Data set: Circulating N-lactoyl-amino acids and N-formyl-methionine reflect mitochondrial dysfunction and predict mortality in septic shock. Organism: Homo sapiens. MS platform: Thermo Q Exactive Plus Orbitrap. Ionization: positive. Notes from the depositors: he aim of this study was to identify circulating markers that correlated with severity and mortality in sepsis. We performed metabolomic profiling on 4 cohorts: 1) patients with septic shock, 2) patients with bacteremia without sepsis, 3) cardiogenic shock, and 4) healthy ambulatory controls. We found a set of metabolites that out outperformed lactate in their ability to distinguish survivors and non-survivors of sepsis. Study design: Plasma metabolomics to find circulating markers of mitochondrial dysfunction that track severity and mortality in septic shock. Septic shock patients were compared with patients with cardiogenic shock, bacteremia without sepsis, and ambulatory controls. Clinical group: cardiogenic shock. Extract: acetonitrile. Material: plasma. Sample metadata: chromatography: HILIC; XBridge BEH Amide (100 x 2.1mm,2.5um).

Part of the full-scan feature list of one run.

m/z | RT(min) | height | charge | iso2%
288.196 | 13.52 | 3.7e4 | - | -
200.066 | 13.52 | 2.9e4 | - | -
124.097 | 13.52 | 2.8e4 | - | -
176.961 | 13.54 | 1.1e5 | - | -
114.066 | 13.54 | 8.9e4 | - | -
138.055 | 13.54 | 3.7e4 | - | -
200.023 | 13.54 | 3.1e4 | - | -
153.091 | 13.54 | 2.4e4 | - | -
157.061 | 13.54 | 2.3e4 | - | -
89.035 | 13.63 | 8.3e4 | - | -
127.075 | 13.63 | 4.7e4 | - | -
115.075 | 13.63 | 3.8e4 | - | -
154.061 | 13.63 | 3.6e4 | - | -
180.978 | 13.63 | 2.7e4 | - | -
76.076 | 13.63 | 2.4e4 | - | -
131.930 | 13.63 | 2.1e4 | - | -
118.050 | 13.65 | 1.0e5 | - | -
155.081 | 13.65 | 3.0e4 | - | -
212.924 | 13.67 | 2.1e4 | - | -
143.107 | 13.69 | 3.2e4 | - | -
104.107 | 13.69 | 2.5e4 | - | -
144.102 | 13.69 | 2.4e4 | - | -
172.072 | 13.71 | 6.4e5 | - | -
90.091 | 13.71 | 1.9e5 | - | -
290.905 | 13.71 | 7.4e4 | - | -
103.050 | 13.71 | 6.1e4 | - | -
162.076 | 13.71 | 3.6e4 | - | -
133.061 | 13.71 | 2.9e4 | - | -
114.947 | 13.71 | 2.9e4 | - | -
120.066 | 13.71 | 2.7e4 | - | -
173.092 | 13.71 | 2.7e4 | - | -
160.060 | 13.71 | 2.1e4 | - | -
131.118 | 13.74 | 1.6e5 | - | -
159.113 | 13.74 | 1.6e5 | 1 | -
132.065 | 13.74 | 9.9e4 | - | -
141.066 | 13.74 | 6.2e4 | - | -
110.060 | 13.74 | 6.0e4 | - | -
145.061 | 13.74 | 2.9e4 | - | -
177.981 | 13.74 | 2.4e4 | - | -
153.979 | 13.76 | 1.1e5 | - | -
111.984 | 13.76 | 5.0e4 | - | -
132.958 | 13.76 | 4.1e4 | - | -
96.995 | 13.76 | 3.3e4 | - | -
198.005 | 13.76 | 3.1e4 | - | -
255.974 | 13.76 | 2.7e4 | - | -
328.901 | 13.76 | 2.4e4 | - | -
131.974 | 13.78 | 2.9e4 | - | -
114.073 | 13.78 | 2.1e4 | - | -
98.975 | 13.80 | 1.1e5 | - | -
114.066 | 13.80 | 7.9e4 | - | -
175.985 | 13.80 | 5.6e4 | - | -
137.132 | 13.80 | 4.9e4 | - | -
127.050 | 13.80 | 3.8e4 | - | -
141.091 | 13.80 | 3.7e4 | - | -
146.081 | 13.80 | 3.5e4 | - | -
154.061 | 13.80 | 3.2e4 | - | -
158.027 | 13.80 | 2.1e4 | - | -
173.985 | 13.82 | 6.2e5 | - | -
197.001 | 13.82 | 6.0e5 | - | -
116.071 | 13.82 | 3.2e5 | - | -
124.039 | 13.82 | 1.3e5 | - | -
81.070 | 13.82 | 5.4e4 | - | -
158.012 | 13.82 | 4.7e4 | - | -
171.989 | 13.82 | 4.0e4 | - | -
84.056 | 13.82 | 3.6e4 | - | -
154.977 | 13.82 | 3.2e4 | - | -
215.995 | 13.82 | 2.5e4 | - | -
123.964 | 13.82 | 2.4e4 | - | -
101.061 | 13.82 | 2.2e4 | - | -
287.925 | 13.82 | 2.2e4 | - | -
155.974 | 13.84 | 1.8e6 | 1 | 4
88.076 | 13.84 | 1.1e6 | - | -
196.951 | 13.84 | 1.3e5 | - | -
224.965 | 13.84 | 8.0e4 | - | -
113.964 | 13.84 | 5.5e4 | - | -
121.966 | 13.84 | 4.7e4 | - | -
188.092 | 13.84 | 4.2e4 | - | -
195.005 | 13.84 | 3.8e4 | - | -
142.061 | 13.84 | 3.4e4 | - | -
220.991 | 13.84 | 2.9e4 | - | -
111.044 | 13.84 | 2.9e4 | - | -
125.060 | 13.84 | 2.6e4 | - | -
304.920 | 13.84 | 2.6e4 | - | -
129.054 | 13.84 | 2.4e4 | - | -
114.055 | 13.87 | 1.3e5 | - | -
127.075 | 13.87 | 4.5e4 | - | -
112.039 | 13.87 | 3.3e4 | - | -
103.956 | 13.87 | 2.4e4 | - | -
132.075 | 13.89 | 3.2e4 | - | -
172.956 | 13.89 | 2.7e4 | - | -
77.070 | 13.89 | 2.5e4 | - | -
190.107 | 13.91 | 3.7e4 | - | -
90.037 | 13.91 | 2.8e4 | - | -
159.970 | 13.91 | 2.7e4 | - | -
332.952 | 13.95 | 2.9e4 | - | -
129.091 | 13.98 | 2.4e4 | - | -
122.060 | 14.00 | 1.2e5 | - | -
76.039 | 14.00 | 4.8e4 | - | -
310.895 | 14.00 | 3.4e4 | - | -
572.235 | 14.00 | 2.7e4 | - | -
161.092 | 14.00 | 2.2e4 | - | -
209.990 | 14.02 | 7.9e4 | - | -
79.021 | 14.02 | 6.3e4 | - | -
106.068 | 14.02 | 5.4e4 | - | -
261.088 | 14.02 | 3.2e4 | - | -
95.049 | 14.02 | 2.9e4 | - | -
131.070 | 14.02 | 2.6e4 | - | -
127.039 | 14.02 | 2.2e4 | - | -
239.001 | 14.04 | 1.2e6 | - | -
208.991 | 14.04 | 8.8e5 | - | -
84.044 | 14.04 | 5.1e5 | - | -
104.071 | 14.04 | 3.3e5 | - | -
254.975 | 14.04 | 2.7e5 | - | -
161.024 | 14.04 | 2.5e5 | - | -
88.058 | 14.04 | 2.4e5 | - | -
74.060 | 14.04 | 2.3e5 | - | -
135.080 | 14.04 | 1.9e5 | - | -
263.056 | 14.04 | 1.4e5 | - | -
90.055 | 14.04 | 1.3e5 | - | -
274.932 | 14.04 | 1.3e5 | - | -
126.055 | 14.04 | 1.0e5 | - | -
88.039 | 14.04 | 9.4e4 | - | -
98.060 | 14.04 | 8.6e4 | - | -
168.998 | 14.04 | 5.9e4 | - | -
316.978 | 14.04 | 5.3e4 | - | -
158.081 | 14.04 | 5.3e4 | - | -
116.986 | 14.04 | 5.2e4 | - | -
286.968 | 14.04 | 5.0e4 | - | -
101.060 | 14.04 | 4.9e4 | - | -
99.044 | 14.04 | 4.8e4 | - | -
132.102 | 14.04 | 4.8e4 | - | -
180.087 | 14.04 | 4.5e4 | - | -
154.061 | 14.04 | 3.4e4 | - | -
256.973 | 14.04 | 3.2e4 | - | -
130.059 | 14.04 | 3.0e4 | - | -
111.080 | 14.04 | 2.8e4 | - | -
352.909 | 14.04 | 2.6e4 | - | -
235.061 | 14.04 | 2.5e4 | - | -
190.980 | 14.04 | 2.4e4 | - | -
279.012 | 14.04 | 2.3e4 | - | -
171.102 | 14.04 | 2.2e4 | - | -
214.089 | 14.06 | 2.8e5 | - | -
102.055 | 14.06 | 2.7e5 | - | -
119.086 | 14.06 | 1.9e5 | - | -
195.088 | 14.06 | 1.5e5 | 1 | -
136.076 | 14.06 | 1.2e5 | - | -
100.039 | 14.06 | 1.2e5 | - | -
240.000 | 14.06 | 1.0e5 | 1 | -
240.998 | 14.06 | 8.8e4 | - | -
174.972 | 14.06 | 7.8e4 | - | -
108.044 | 14.06 | 6.2e4 | - | -
501.198 | 14.06 | 5.9e4 | - | -
210.988 | 14.06 | 5.7e4 | - | -
152.071 | 14.06 | 5.4e4 | - | -
139.050 | 14.06 | 5.2e4 | - | -
173.075 | 14.06 | 4.7e4 | - | -
143.070 | 14.06 | 3.9e4 | - | -
170.081 | 14.06 | 3.5e4 | - | -
279.029 | 14.06 | 2.9e4 | - | -
125.096 | 14.06 | 2.8e4 | - | -
185.092 | 14.06 | 2.5e4 | - | -
140.071 | 14.06 | 2.1e4 | - | -
113.060 | 14.08 | 5.3e4 | - | -
317.172 | 14.11 | 6.8e4 | - | -
95.086 | 14.11 | 5.0e4 | - | -
247.040 | 14.11 | 4.0e4 | - | -
165.055 | 14.11 | 2.4e4 | - | -
216.035 | 14.11 | 2.4e4 | - | -
318.938 | 14.13 | 1.8e5 | 1 | -
313.983 | 14.13 | 1.6e5 | - | -
199.009 | 14.13 | 1.0e5 | - | -
317.942 | 14.13 | 5.2e4 | - | -
312.987 | 14.13 | 4.6e4 | - | -
333.146 | 14.13 | 3.6e4 | - | -
314.983 | 14.13 | 2.9e4 | - | -
95.018 | 14.13 | 2.3e4 | - | -
254.939 | 14.13 | 2.3e4 | - | -
599.235 | 14.13 | 2.2e4 | - | -
156.065 | 14.13 | 2.1e4 | - | -
191.073 | 14.15 | 1.7e5 | 1 | -
295.190 | 14.15 | 1.0e5 | - | -
165.021 | 14.15 | 8.2e4 | - | -
259.061 | 14.15 | 7.4e4 | - | -
250.988 | 14.15 | 5.9e4 | - | -
167.037 | 14.15 | 5.5e4 | - | -
245.024 | 14.15 | 4.3e4 | - | -
528.198 | 14.15 | 3.3e4 | - | -
340.248 | 14.15 | 2.9e4 | - | -
454.161 | 14.15 | 2.2e4 | - | -
189.058 | 14.17 | 1.6e5 | - | -
219.068 | 14.17 | 2.6e4 | - | -
229.050 | 14.19 | 3.8e5 | 1 | -
194.118 | 14.19 | 3.5e5 | 1 | -
231.066 | 14.19 | 2.8e5 | 1 | -
430.161 | 14.19 | 1.2e5 | - | -
134.118 | 14.19 | 1.1e5 | - | -
140.002 | 14.19 | 1.0e5 | - | -
127.075 | 14.19 | 4.9e4 | - | -
271.227 | 14.19 | 4.7e4 | - | -
409.200 | 14.19 | 4.4e4 | - | -
